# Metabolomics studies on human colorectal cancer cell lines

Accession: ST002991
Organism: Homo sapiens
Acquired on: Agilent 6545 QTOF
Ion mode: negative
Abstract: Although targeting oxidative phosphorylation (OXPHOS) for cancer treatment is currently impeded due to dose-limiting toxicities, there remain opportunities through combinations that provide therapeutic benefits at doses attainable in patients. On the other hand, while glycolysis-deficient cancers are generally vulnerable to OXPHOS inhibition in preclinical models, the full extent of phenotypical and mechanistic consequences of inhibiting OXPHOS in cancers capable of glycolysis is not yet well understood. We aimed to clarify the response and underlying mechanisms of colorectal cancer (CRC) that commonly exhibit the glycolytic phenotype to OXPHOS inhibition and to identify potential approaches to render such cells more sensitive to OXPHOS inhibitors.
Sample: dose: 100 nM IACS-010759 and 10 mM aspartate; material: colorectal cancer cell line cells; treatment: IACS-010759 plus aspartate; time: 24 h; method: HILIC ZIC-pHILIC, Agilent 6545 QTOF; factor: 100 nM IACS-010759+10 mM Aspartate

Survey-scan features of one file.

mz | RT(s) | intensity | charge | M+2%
560.899 | 630 | 1.2e4 | - | -
160.061 | 649 | 3.7e4 | - | -
160.077 | 649 | 2.0e4 | - | -
435.104 | 655 | 1.1e4 | - | -
270.975 | 659 | 1.6e4 | - | -
187.057 | 660 | 9.7e4 | - | -
164.087 | 660 | 7.0e4 | - | -
115.021 | 660 | 1.9e4 | - | -
89.024 | 661 | 1.8e5 | 1 | -
89.036 | 662 | 8.8e4 | - | -
351.132 | 662 | 1.3e4 | - | -
187.042 | 663 | 1.9e5 | 1 | 2
164.071 | 663 | 1.4e5 | 1 | -
186.045 | 663 | 5.4e4 | - | -
186.061 | 663 | 2.5e4 | - | -
146.045 | 669 | 4.8e4 | - | -
146.061 | 669 | 2.2e4 | - | -
983.999 | 684 | 3.2e4 | - | -
61.989 | 688 | 3.5e4 | - | -
61.998 | 692 | 1.8e4 | - | -
217.082 | 704 | 7.5e4 | 1 | 2
217.099 | 704 | 3.8e4 | 1 | -
136.107 | 711 | 3.6e4 | - | -
136.121 | 711 | 1.8e4 | - | -
130.087 | 711 | 1.3e5 | 1 | -
130.100 | 711 | 6.6e4 | 1 | -
155.010 | 711 | 1.5e4 | - | -
129.038 | 713 | 5.3e4 | 1 | -
279.059 | 713 | 2.4e4 | 1 | -
111.020 | 713 | 1.6e4 | - | -
279.079 | 713 | 1.3e4 | - | -
128.035 | 715 | 1.2e6 | - | -
150.017 | 715 | 1.1e4 | 1 | -
128.049 | 715 | 4.4e5 | 1 | -
302.020 | 718 | 1.4e4 | - | -
190.014 | 719 | 1.7e4 | - | -
302.000 | 725 | 2.8e4 | - | -
126.919 | 730 | 2.1e4 | - | -
126.904 | 730 | 4.3e4 | - | -
128.021 | 737 | 1.4e4 | - | -
187.072 | 740 | 2.4e4 | 1 | -
187.089 | 741 | 1.3e4 | - | -
130.100 | 747 | 6.6e4 | 1 | -
130.087 | 749 | 1.4e5 | 1 | -
192.033 | 749 | 2.5e4 | 1 | -
192.049 | 749 | 1.2e4 | - | -
74.025 | 751 | 3.6e4 | - | -
98.025 | 751 | 2.7e4 | - | -
116.035 | 752 | 5.0e4 | 1 | -
72.046 | 752 | 1.1e4 | - | -
146.045 | 753 | 8.4e5 | 1 | -
146.059 | 753 | 3.1e5 | 1 | -
116.048 | 753 | 2.2e4 | 1 | -
104.035 | 753 | 1.2e4 | - | -
74.035 | 755 | 1.8e4 | - | -
320.011 | 755 | 1.7e4 | 1 | -
98.036 | 755 | 1.4e4 | - | -
84.045 | 756 | 1.7e4 | 1 | -
124.991 | 765 | 1.4e4 | - | -
148.058 | 772 | 2.7e4 | 1 | 9
148.044 | 772 | 5.7e4 | - | -
417.095 | 773 | 2.4e4 | - | -
157.065 | 774 | 2.1e4 | 1 | -
113.060 | 778 | 1.3e4 | 1 | -
127.090 | 778 | 1.2e4 | - | -
171.066 | 779 | 1.6e5 | 1 | -
157.050 | 779 | 4.4e4 | - | -
171.081 | 780 | 8.2e4 | 1 | -
127.076 | 781 | 2.5e4 | - | -
203.100 | 782 | 1.5e4 | - | -
203.082 | 783 | 3.1e4 | - | -
157.025 | 789 | 2.0e4 | 1 | -
151.026 | 797 | 2.0e4 | - | -
179.034 | 809 | 1.3e4 | - | -
159.066 | 837 | 1.5e4 | - | -
149.045 | 842 | 1.4e4 | 1 | -
116.071 | 845 | 9.1e4 | - | -
116.085 | 845 | 5.0e4 | - | -
122.085 | 845 | 3.0e4 | - | -
122.098 | 845 | 1.5e4 | - | -
114.056 | 864 | 5.9e4 | 1 | -
114.069 | 864 | 3.2e4 | - | -
111.020 | 872 | 1.2e4 | - | -
287.051 | 876 | 2.0e4 | 1 | -
135.030 | 878 | 7.2e5 | 1 | 1
135.044 | 878 | 2.7e5 | 1 | -
308.994 | 878 | 1.4e4 | 1 | 13
129.019 | 879 | 3.1e4 | - | -
334.991 | 879 | 1.3e4 | - | -
239.022 | 880 | 1.6e4 | - | -
316.980 | 880 | 1.1e4 | - | -
239.003 | 880 | 3.1e4 | 1 | 7
85.029 | 882 | 1.9e4 | - | -
129.033 | 886 | 1.5e4 | - | -
151.061 | 889 | 1.1e4 | - | -
180.066 | 891 | 1.3e5 | 1 | 2
180.082 | 891 | 6.5e4 | 1 | -
245.043 | 894 | 6.0e4 | - | -
245.061 | 894 | 2.9e4 | - | -
354.031 | 895 | 1.7e4 | 1 | -
115.003 | 896 | 3.6e4 | - | -
71.014 | 896 | 1.2e4 | - | -
115.016 | 899 | 1.7e4 | - | -
163.024 | 911 | 1.1e4 | - | -
173.957 | 914 | 1.3e4 | - | -
154.962 | 917 | 2.4e4 | - | -
313.930 | 917 | 1.5e4 | - | -
154.947 | 918 | 4.7e4 | - | -
352.076 | 918 | 2.4e4 | - | -
352.098 | 918 | 1.2e4 | - | -
165.055 | 921 | 4.6e4 | - | -
165.040 | 922 | 9.3e4 | - | -
136.937 | 923 | 1.5e4 | - | -
308.117 | 932 | 1.4e4 | - | -
215.032 | 936 | 7.2e4 | 1 | 38
215.050 | 936 | 3.7e4 | 1 | -
308.097 | 937 | 2.8e4 | - | -
417.095 | 937 | 2.2e4 | - | -
209.933 | 940 | 1.6e4 | - | -
289.068 | 940 | 1.4e4 | - | -
346.871 | 941 | 1.9e4 | - | -
252.014 | 941 | 1.4e4 | 1 | -
957.966 | 942 | 3.5e4 | - | -
208.950 | 944 | 7.9e4 | - | -
210.931 | 944 | 6.6e4 | - | -
286.911 | 944 | 6.5e4 | - | -
286.931 | 944 | 3.1e4 | - | -
435.082 | 944 | 1.9e4 | 1 | -
435.104 | 944 | 1.1e4 | - | -
208.934 | 945 | 1.6e5 | - | -
955.969 | 945 | 1.0e5 | 1 | -
232.924 | 945 | 6.4e4 | - | -
210.949 | 945 | 3.3e4 | - | -
288.927 | 945 | 1.4e4 | - | -
80.917 | 945 | 1.2e4 | - | -
233.924 | 945 | 1.1e4 | - | -
172.830 | 946 | 1.4e4 | - | -
288.908 | 947 | 2.8e4 | - | -
346.055 | 948 | 1.4e4 | 1 | -
348.868 | 949 | 1.4e4 | - | -
168.836 | 951 | 1.1e4 | - | -
232.942 | 951 | 3.3e4 | - | -
291.064 | 952 | 1.8e4 | 1 | -
170.833 | 952 | 1.7e4 | - | -
223.086 | 955 | 6.5e4 | - | -
225.065 | 955 | 4.7e4 | - | -
225.083 | 955 | 2.4e4 | - | -
223.068 | 956 | 1.3e5 | - | -
217.047 | 956 | 1.8e4 | - | -
195.067 | 957 | 1.8e4 | 1 | -
195.050 | 958 | 3.4e4 | 1 | -
187.091 | 962 | 4.8e4 | - | -
187.108 | 962 | 2.3e4 | - | -
662.101 | 964 | 2.2e4 | 1 | -
87.045 | 964 | 1.2e4 | - | -
540.051 | 965 | 1.7e4 | - | -
313.930 | 973 | 1.7e4 | - | -
172.973 | 974 | 9.3e4 | - | -
154.947 | 974 | 8.1e4 | - | -
154.962 | 974 | 4.2e4 | - | -
292.891 | 974 | 1.7e4 | - | -
174.957 | 974 | 1.5e4 | - | -
172.958 | 974 | 1.9e5 | - | -
136.937 | 975 | 2.5e4 | - | -
218.067 | 976 | 1.8e4 | 1 | -
318.095 | 976 | 1.4e4 | 1 | -
136.951 | 976 | 1.2e4 | - | -
173.957 | 976 | 2.1e4 | - | -
171.007 | 976 | 1.9e4 | - | -
173.045 | 979 | 1.4e4 | - | -
337.905 | 983 | 1.5e4 | - | -
74.035 | 984 | 1.3e4 | - | -
292.016 | 985 | 3.6e4 | 1 | 10
165.036 | 985 | 3.1e4 | - | -
61.999 | 985 | 2.5e4 | - | -
292.036 | 985 | 1.8e4 | - | -
299.117 | 985 | 1.5e4 | - | -
118.064 | 985 | 1.7e5 | - | -
165.019 | 985 | 6.2e4 | 1 | -
121.029 | 985 | 3.3e4 | 1 | -
61.989 | 986 | 4.7e4 | - | -
121.043 | 986 | 1.7e4 | - | -
118.051 | 987 | 3.4e5 | - | -
298.114 | 987 | 1.2e5 | - | -
298.135 | 987 | 6.0e4 | 1 | -
215.032 | 987 | 1.7e4 | 1 | 38
74.025 | 988 | 2.6e4 | - | -
188.072 | 991 | 4.4e4 | 1 | -
560.874 | 991 | 2.2e4 | - | -
161.045 | 992 | 3.6e4 | 1 | -
328.079 | 992 | 2.1e4 | - | -
188.056 | 993 | 8.8e4 | - | -
231.080 | 993 | 2.1e4 | - | -
367.127 | 993 | 1.1e4 | 1 | -
231.062 | 993 | 4.2e4 | 1 | -
361.006 | 993 | 1.2e4 | 1 | 14
288.065 | 993 | 1.1e4 | - | -
304.060 | 994 | 2.7e4 | - | -
562.872 | 995 | 1.2e4 | - | -
272.088 | 995 | 5.6e4 | 1 | 3
